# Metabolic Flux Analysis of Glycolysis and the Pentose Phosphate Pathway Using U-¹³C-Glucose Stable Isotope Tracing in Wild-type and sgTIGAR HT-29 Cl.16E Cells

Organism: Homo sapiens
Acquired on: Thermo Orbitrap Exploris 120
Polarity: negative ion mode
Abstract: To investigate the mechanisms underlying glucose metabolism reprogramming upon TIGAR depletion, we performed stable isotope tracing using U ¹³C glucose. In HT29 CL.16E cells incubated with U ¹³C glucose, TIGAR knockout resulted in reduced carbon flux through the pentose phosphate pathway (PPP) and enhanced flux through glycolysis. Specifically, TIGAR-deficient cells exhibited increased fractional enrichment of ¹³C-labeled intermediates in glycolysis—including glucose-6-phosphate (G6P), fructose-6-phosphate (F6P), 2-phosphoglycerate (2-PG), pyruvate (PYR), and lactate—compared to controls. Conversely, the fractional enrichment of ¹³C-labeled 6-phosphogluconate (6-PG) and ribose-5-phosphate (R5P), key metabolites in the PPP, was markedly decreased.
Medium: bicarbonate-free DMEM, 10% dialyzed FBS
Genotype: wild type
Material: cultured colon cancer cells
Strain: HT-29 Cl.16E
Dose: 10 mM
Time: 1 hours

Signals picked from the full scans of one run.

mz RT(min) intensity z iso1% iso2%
438.0197 5.67 3.6e5 - - -
433.0031 5.67 3.2e5 - - -
304.0610 5.67 2.7e5 - - -
282.9577 5.67 2.4e5 - - -
554.8231 5.67 7.7e5 - - -
416.0380 5.67 6.8e5 - - -
456.8461 5.67 6.4e5 - - -
411.0212 5.67 4.7e5 - - -
136.0074 5.67 3.3e5 - - -
426.0127 5.68 1.5e6 - - -
453.0181 5.68 5.6e5 - - -
264.9520 5.68 4.0e5 - - -
393.1085 5.68 6.4e5 - - -
241.0119 5.68 5.0e5 - - -
550.9950 5.68 3.6e5 - - -
458.9476 5.68 2.8e5 - - -
308.9782 5.68 2.4e5 - - -
202.9323 5.69 7.4e5 - - -
388.9445 5.69 4.5e5 - - -
552.9592 5.69 3.5e5 - - -
732.7219 5.69 2.7e5 - - -
275.0448 5.69 2.3e5 - - -
444.9526 5.69 2.1e5 - - -
521.9832 5.69 3.5e5 - - -
296.8823 5.69 2.7e5 - - -
428.8561 5.69 2.5e5 - - -
397.8898 5.69 5.7e5 - - -
610.7997 5.69 5.4e5 - - -
232.9024 5.69 5.3e5 - - -
298.8583 5.69 4.5e5 - - -
318.9198 5.69 4.5e5 - - -
684.8309 5.69 4.1e5 - - -
606.9204 5.69 2.9e5 - - -
782.8080 5.69 2.4e5 - - -
618.7852 5.69 2.1e5 - - -
826.7717 5.69 2.1e5 - - -
394.8591 5.69 2.1e5 - - -
203.0866 5.70 2.0e6 - - -
412.8697 5.70 1.6e6 - - -
201.0709 5.70 1.1e6 - - -
80.9633 5.70 9.5e5 - - -
534.8048 5.70 6.6e5 - - -
330.8794 5.70 6.2e5 - - -
706.8126 5.70 5.0e5 - - -
316.9096 5.70 4.2e5 - - -
652.7557 5.70 2.8e5 - - -
279.9533 5.70 2.0e5 - - -
434.8641 5.70 1.9e6 - - -
336.8874 5.70 1.7e6 - - -
586.8541 5.70 7.9e5 - - -
510.8589 5.70 7.4e5 - - -
160.9297 5.70 4.9e5 - - -
608.8360 5.70 4.5e5 - - -
278.8842 5.70 3.2e5 - - -
300.9092 5.70 3.2e5 - - -
398.9083 5.70 3.0e5 - - -
518.8450 5.70 2.6e5 - - -
458.8098 5.70 2.6e5 - - -
218.9327 5.70 2.5e5 - - -
211.0013 5.70 2.0e5 - - -
488.8772 5.71 1.3e6 - - -
556.7866 5.71 4.1e5 - - -
804.2178 5.71 3.6e5 - - -
804.7894 5.71 3.4e5 - - -
296.8948 5.71 1.2e6 - - -
260.9391 5.71 6.9e5 - - -
120.0316 5.71 3.8e5 - - -
420.8680 5.71 3.7e5 - - -
258.9264 5.71 3.6e5 - - -
548.8151 5.71 2.5e5 - - -
214.8918 5.71 2.1e5 - - -
203.0822 5.72 5.8e5 - - -
728.7957 5.72 5.2e5 - - -
634.7452 5.72 2.7e5 - - -
179.8844 5.73 4.5e5 - - -
259.0224 5.73 3.6e5 - - -
554.7788 5.73 2.9e5 - - -
176.9445 5.73 2.9e5 - - -
452.8018 5.73 2.2e5 - - -
290.9677 5.73 2.1e5 - - -
197.8950 5.73 2.0e6 - - -
254.9133 5.73 1.2e6 - - -
174.9469 5.73 9.3e5 - - -
434.8518 5.73 3.8e5 - - -
474.8127 5.73 2.5e5 - - -
676.7453 5.73 2.4e5 - - -
296.8694 5.73 2.3e5 - - -
668.8153 5.73 2.2e5 - - -
237.9023 5.73 2.2e5 - - -
654.7634 5.73 5.7e5 - - -
356.8614 5.73 2.8e5 - - -
413.8706 5.73 2.8e5 - - -
229.0829 5.73 2.7e5 - - -
774.7225 5.73 2.2e5 - - -
641.8078 5.73 2.0e5 - - -
203.0231 5.73 1.9e5 - - -
418.8828 5.73 1.9e5 - - -
318.8768 5.74 1.0e6 - - -
234.0287 5.74 5.5e5 - - -
152.9864 5.74 8.6e5 - - -
